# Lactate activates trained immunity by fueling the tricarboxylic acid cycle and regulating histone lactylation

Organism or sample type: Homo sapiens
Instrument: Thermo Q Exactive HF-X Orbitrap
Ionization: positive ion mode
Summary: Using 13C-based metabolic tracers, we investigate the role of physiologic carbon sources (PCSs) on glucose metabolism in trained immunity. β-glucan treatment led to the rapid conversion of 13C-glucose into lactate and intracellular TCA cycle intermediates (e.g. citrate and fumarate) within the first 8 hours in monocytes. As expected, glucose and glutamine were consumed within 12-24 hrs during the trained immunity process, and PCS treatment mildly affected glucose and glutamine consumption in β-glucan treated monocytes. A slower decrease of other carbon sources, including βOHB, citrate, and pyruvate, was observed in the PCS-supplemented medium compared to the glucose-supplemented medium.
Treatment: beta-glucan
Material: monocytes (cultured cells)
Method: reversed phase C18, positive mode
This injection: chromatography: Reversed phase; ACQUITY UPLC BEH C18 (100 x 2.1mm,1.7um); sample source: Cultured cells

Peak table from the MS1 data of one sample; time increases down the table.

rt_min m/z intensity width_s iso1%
0.33 172.9770 2.3e6 15 -
0.48 172.9769 2.3e6 3 -
0.48 158.9613 4.6e5 9 -
0.48 190.9875 3.7e5 3 -
0.50 172.9770 2.2e6 6 -
0.60 169.0947 1.0e6 4 -
0.60 200.0406 4.9e5 5 -
0.60 156.0422 3.4e5 4 -
0.61 189.1597 2.6e6 5 -
0.61 246.1808 2.5e6 3 -
0.61 161.1287 5.9e5 8 -
0.63 175.1189 3.3e7 5 7
0.63 185.9596 1.9e7 3 -
0.63 156.0767 1.1e7 5 6
0.63 169.9857 9.0e6 3 -
0.63 219.0264 2.3e6 3 -
0.63 187.9577 1.4e6 6 -
0.63 227.1136 8.5e5 5 -
0.63 191.0402 8.3e5 6 -
0.63 279.1545 7.7e5 5 -
0.63 179.9821 7.4e5 3 -
0.63 203.9295 5.5e5 3 -
0.63 191.1389 5.2e5 3 -
0.63 205.1182 5.0e5 3 -
0.63 224.0272 4.9e5 5 -
0.65 162.1123 1.7e8 3 -
0.65 184.0733 2.1e7 5 -
0.65 176.1029 8.6e6 3 -
0.65 258.1096 5.5e6 3 10
0.65 159.0765 5.3e6 3 -
0.65 291.1293 3.8e6 3 9
0.65 265.1113 2.3e6 3 -
0.65 215.0695 2.0e6 3 -
0.65 259.0590 1.4e6 3 11
0.65 164.1165 1.2e6 3 -
0.65 376.0505 9.8e5 3 -
0.65 345.0773 9.0e5 3 -
0.65 163.1095 5.6e5 8 -
0.65 214.0587 5.1e5 3 -
0.65 326.0300 3.3e5 3 -
